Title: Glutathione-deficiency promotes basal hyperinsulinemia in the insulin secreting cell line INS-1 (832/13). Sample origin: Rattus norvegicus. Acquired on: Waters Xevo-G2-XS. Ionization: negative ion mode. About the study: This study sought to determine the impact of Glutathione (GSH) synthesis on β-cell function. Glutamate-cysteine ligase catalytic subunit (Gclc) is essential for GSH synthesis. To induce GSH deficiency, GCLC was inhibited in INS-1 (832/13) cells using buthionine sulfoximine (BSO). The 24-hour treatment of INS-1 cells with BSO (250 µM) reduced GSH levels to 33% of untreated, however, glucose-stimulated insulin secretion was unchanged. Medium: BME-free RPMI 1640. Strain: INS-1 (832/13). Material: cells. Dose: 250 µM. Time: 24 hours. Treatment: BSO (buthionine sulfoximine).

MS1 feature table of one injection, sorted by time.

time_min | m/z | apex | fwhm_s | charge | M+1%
3.34 | 134.884 | 5.3e3 | 21 | - | -
3.34 | 277.104 | 1.3e4 | 2 | - | -
3.34 | 276.103 | 7.8e3 | 8 | - | -
3.34 | 549.103 | 4.8e3 | 2 | 1 | 30
3.35 | 514.284 | 3.3e4 | 3 | 1 | 26
3.35 | 180.052 | 1.3e4 | 7 | - | -
3.35 | 282.960 | 6.0e3 | 4 | - | -
3.36 | 282.956 | 6.3e3 | 3 | - | -
3.36 | 135.031 | 6.2e3 | 6 | - | -
3.37 | 129.891 | 8.0e3 | 25 | - | -
3.37 | 448.520 | 2.2e4 | 2 | - | -
3.37 | 314.102 | 6.0e3 | 9 | - | -
3.37 | 181.052 | 5.5e3 | 3 | - | -
3.38 | 277.107 | 1.2e4 | 6 | - | -
3.38 | 138.029 | 6.9e3 | 7 | - | -
3.38 | 217.061 | 4.9e3 | 4 | - | -
3.39 | 238.186 | 2.0e4 | 2 | - | -
3.39 | 229.156 | 6.3e3 | 2 | - | -
3.40 | 235.146 | 3.0e4 | 3 | - | -
3.40 | 365.163 | 1.3e4 | 2 | 1 | 24
3.40 | 469.140 | 1.2e4 | 26 | - | -
3.40 | 218.091 | 1.1e4 | 2 | - | -
3.40 | 293.151 | 6.7e3 | 2 | - | -
3.40 | 308.201 | 2.5e4 | 3 | - | -
3.40 | 307.198 | 1.8e4 | 3 | - | -
3.40 | 189.053 | 8.3e3 | 4 | - | -
3.40 | 323.200 | 6.9e3 | 2 | - | -
3.40 | 358.197 | 6.8e3 | 2 | - | -
3.41 | 260.069 | 1.4e4 | 2 | - | -
3.41 | 306.195 | 5.8e3 | 3 | - | -
3.41 | 490.265 | 5.7e3 | 2 | - | -
3.41 | 350.183 | 1.3e4 | 2 | - | -
3.41 | 270.218 | 8.7e3 | 2 | - | -
3.41 | 416.191 | 4.8e3 | 2 | 1 | 35
3.42 | 225.172 | 5.3e4 | 2 | - | -
3.42 | 257.145 | 1.1e4 | 2 | - | -
3.42 | 178.017 | 9.1e3 | 2 | - | -
3.42 | 329.257 | 6.5e3 | 2 | - | -
3.42 | 227.069 | 5.1e3 | 5 | - | -
3.42 | 309.100 | 6.8e4 | 2 | 1 | 9
3.42 | 287.143 | 6.2e4 | 2 | - | -
3.42 | 124.989 | 4.5e4 | 2 | - | -
3.42 | 300.038 | 2.6e4 | 2 | - | -
3.42 | 168.013 | 2.5e4 | 2 | 1 | 20
3.42 | 153.998 | 2.1e4 | 2 | - | -
3.42 | 265.049 | 2.0e4 | 1 | - | -
3.42 | 158.027 | 1.6e4 | 2 | - | -
3.42 | 297.076 | 1.3e4 | 2 | - | -
3.42 | 106.980 | 1.3e4 | 2 | - | -
3.42 | 224.064 | 1.3e4 | 2 | - | -
3.42 | 278.162 | 1.0e4 | 2 | - | -
3.42 | 79.956 | 9.1e3 | 2 | - | -
3.42 | 313.237 | 7.9e3 | 3 | - | -
3.42 | 244.157 | 7.5e3 | 2 | - | -
3.42 | 343.212 | 7.1e3 | 3 | - | -
3.42 | 258.056 | 7.0e3 | 4 | - | -
3.42 | 223.167 | 6.6e3 | 2 | - | -
3.42 | 266.037 | 6.6e3 | 3 | - | -
3.42 | 250.092 | 6.3e3 | 2 | - | -
3.42 | 597.303 | 6.3e3 | 2 | - | -
3.42 | 180.032 | 6.1e3 | 1 | - | -
3.42 | 227.066 | 5.7e3 | 5 | - | -
3.42 | 124.007 | 5.5e3 | 2 | - | -
3.43 | 210.018 | 5.3e4 | 2 | - | -
3.43 | 224.168 | 3.4e4 | 2 | - | -
3.43 | 293.181 | 1.7e4 | 2 | - | -
3.43 | 275.093 | 1.4e4 | 5 | - | -
3.43 | 137.986 | 1.3e4 | 2 | - | -
3.43 | 337.060 | 1.2e4 | 1 | - | -
3.43 | 221.128 | 1.2e4 | 3 | - | -
3.43 | 292.179 | 1.1e4 | 2 | - | -
3.43 | 329.090 | 9.3e3 | 3 | - | -
3.43 | 243.134 | 8.5e3 | 3 | - | -
3.43 | 456.206 | 7.6e3 | 2 | - | -
3.43 | 252.088 | 6.9e3 | 2 | - | -
3.43 | 496.398 | 6.2e3 | 2 | 1 | 33
3.43 | 154.946 | 1.1e4 | 17 | - | -
3.44 | 197.957 | 2.8e4 | 3 | - | -
3.44 | 371.104 | 2.7e4 | 23 | 1 | 20
3.44 | 222.990 | 2.2e4 | 2 | - | -
3.44 | 302.927 | 1.8e4 | 3 | 1 | 24
3.44 | 172.957 | 1.0e4 | 15 | - | -
3.44 | 194.048 | 8.5e3 | 2 | - | -
3.44 | 301.932 | 8.2e3 | 3 | - | -
3.44 | 252.940 | 6.8e3 | 3 | - | -
3.44 | 242.040 | 5.8e3 | 2 | - | -
3.44 | 307.066 | 5.6e3 | 4 | - | -
3.45 | 257.924 | 4.2e4 | 3 | - | -
3.45 | 407.279 | 4.0e4 | 3 | 1 | 22
3.45 | 276.930 | 3.6e4 | 4 | 1 | 17
3.45 | 259.921 | 3.0e4 | 3 | - | -
3.45 | 380.905 | 2.3e4 | 3 | 1 | 23
3.45 | 300.968 | 2.2e4 | 3 | - | -
3.45 | 260.919 | 2.0e4 | 4 | - | -
3.45 | 214.913 | 1.7e4 | 6 | 1 | 13
3.45 | 379.909 | 9.8e3 | 3 | - | -
3.45 | 275.933 | 8.3e3 | 2 | - | -
3.45 | 442.140 | 8.1e3 | 26 | - | -
3.45 | 282.956 | 7.7e3 | 4 | - | -
3.45 | 540.178 | 6.7e3 | 24 | 1 | 34
3.45 | 329.923 | 5.8e3 | 4 | - | -
3.45 | 362.895 | 5.3e3 | 3 | 1 | 26
3.45 | 403.944 | 4.8e3 | 3 | - | -
3.45 | 312.907 | 3.4e4 | 5 | 1 | 24
3.45 | 330.917 | 2.6e4 | 4 | 1 | 28
3.45 | 253.067 | 1.1e4 | 3 | - | -
3.45 | 404.941 | 1.0e4 | 3 | 1 | 29
3.45 | 311.911 | 7.4e3 | 6 | - | -
3.45 | 234.926 | 7.0e3 | 2 | - | -
3.45 | 360.934 | 6.4e3 | 3 | - | -
3.45 | 344.973 | 5.3e3 | 4 | - | -
3.45 | 501.200 | 5.2e3 | 3 | 1 | 46
3.45 | 318.888 | 5.1e3 | 4 | - | -
3.46 | 373.102 | 1.0e4 | 28 | - | -
3.46 | 256.962 | 4.7e3 | 7 | - | -
3.46 | 345.253 | 7.8e3 | 5 | - | -
3.46 | 440.872 | 5.6e3 | 5 | 1 | 37
3.46 | 196.994 | 5.4e3 | 3 | - | -
3.46 | 256.958 | 5.2e3 | 6 | - | -
3.46 | 311.169 | 5.1e3 | 8 | - | -
3.46 | 250.980 | 4.8e3 | 4 | - | -
3.47 | 249.054 | 2.8e4 | 3 | 1 | 10
3.47 | 223.039 | 2.3e4 | 2 | - | -
3.47 | 344.250 | 5.4e3 | 5 | - | -
3.47 | 219.045 | 1.7e4 | 4 | 1 | 13
3.48 | 468.371 | 6.5e3 | 3 | 1 | 27
3.48 | 161.841 | 8.9e3 | 9 | - | -
3.48 | 182.011 | 5.4e3 | 3 | - | -
3.48 | 311.102 | 5.3e3 | 4 | - | -
3.48 | 299.220 | 4.9e3 | 6 | - | -
3.49 | 348.054 | 9.5e3 | 6 | - | -
3.49 | 229.119 | 5.5e3 | 4 | - | -
3.49 | 210.931 | 7.4e3 | 5 | - | -
3.50 | 232.925 | 2.3e4 | 8 | - | -
3.50 | 222.076 | 2.0e4 | 3 | - | -
3.50 | 236.057 | 1.8e4 | 3 | - | -
3.50 | 164.837 | 1.4e4 | 27 | - | -
3.50 | 192.065 | 8.1e3 | 4 | - | -
3.50 | 166.834 | 6.7e3 | 27 | - | -
3.50 | 236.054 | 1.7e4 | 3 | - | -
3.51 | 208.933 | 1.8e4 | 5 | - | -
3.51 | 295.104 | 1.2e4 | 4 | 1 | 16
3.51 | 336.898 | 1.2e4 | 6 | - | -
3.51 | 295.108 | 1.2e4 | 4 | - | -
3.51 | 292.179 | 8.0e3 | 3 | - | -
3.51 | 286.910 | 6.5e3 | 5 | - | -
3.51 | 119.035 | 5.6e3 | 17 | - | -
3.52 | 293.182 | 1.3e4 | 3 | - | -
3.52 | 234.926 | 5.3e3 | 3 | - | -
3.52 | 164.071 | 6.2e4 | 3 | 1 | 10
3.52 | 330.168 | 3.1e4 | 4 | - | -
3.52 | 329.165 | 2.7e4 | 4 | - | -
3.52 | 157.907 | 1.5e4 | 5 | - | -
3.52 | 300.040 | 1.3e4 | 3 | - | -
3.52 | 328.162 | 9.6e3 | 4 | - | -
3.52 | 255.235 | 6.6e3 | 2 | - | -
3.53 | 407.278 | 3.1e4 | 4 | 1 | 26
3.53 | 155.911 | 2.0e4 | 5 | - | -
3.53 | 325.193 | 7.4e3 | 6 | - | -
3.53 | 460.306 | 7.0e3 | 3 | 1 | 26
3.53 | 252.442 | 1.0e4 | 2 | - | -
3.54 | 241.118 | 6.2e4 | 3 | - | -
3.54 | 207.161 | 4.7e4 | 3 | - | -
3.54 | 597.184 | 4.2e4 | 4 | 1 | 29
3.54 | 206.159 | 2.1e4 | 3 | - | -
3.54 | 208.061 | 1.4e4 | 4 | - | -
3.54 | 249.145 | 1.2e4 | 3 | - | -
3.54 | 555.351 | 1.0e4 | 5 | 1 | 35
3.54 | 255.232 | 7.1e3 | 7 | - | -
3.54 | 205.156 | 5.1e3 | 4 | - | -
3.54 | 182.929 | 5.1e3 | 4 | - | -
3.54 | 254.160 | 4.7e3 | 3 | - | -
3.54 | 118.040 | 6.2e3 | 8 | - | -
3.56 | 147.031 | 3.0e4 | 16 | - | -
3.56 | 190.285 | 4.7e3 | 5 | - | -
3.57 | 134.893 | 7.2e3 | 14 | - | -
3.59 | 132.011 | 8.5e3 | 3 | - | -
3.60 | 186.044 | 6.1e4 | 2 | - | -
3.60 | 270.976 | 1.4e4 | 3 | - | -
3.60 | 89.023 | 1.2e4 | 3 | 1 | 5
3.60 | 221.013 | 7.0e3 | 3 | - | -
3.63 | 135.048 | 6.0e3 | 7 | - | -
3.65 | 201.024 | 5.6e3 | 10 | 1 | 23
3.66 | 267.067 | 3.4e4 | 5 | 1 | 10
3.66 | 568.266 | 7.2e3 | 3 | 1 | 35
3.67 | 207.113 | 9.2e3 | 4 | - | -
3.68 | 180.052 | 8.2e3 | 3 | - | -
3.68 | 248.973 | 1.2e4 | 43 | - | -
3.69 | 524.299 | 1.6e4 | 4 | 1 | 24
3.70 | 269.108 | 7.6e3 | 3 | - | -
3.71 | 522.283 | 4.9e3 | 4 | 1 | 32
3.72 | 431.228 | 5.8e3 | 3 | 1 | 28
3.73 | 321.065 | 1.9e4 | 4 | 1 | 13
3.73 | 454.150 | 5.9e3 | 4 | - | -
3.74 | 263.402 | 4.5e4 | 3 | - | -
3.74 | 142.049 | 3.8e4 | 4 | 1 | 6
3.74 | 348.084 | 1.3e4 | 4 | 1 | 16
3.75 | 531.155 | 6.1e4 | 2 | 1 | 17
3.75 | 174.076 | 1.3e4 | 3 | 1 | 10
3.76 | 189.039 | 1.4e4 | 3 | - | -
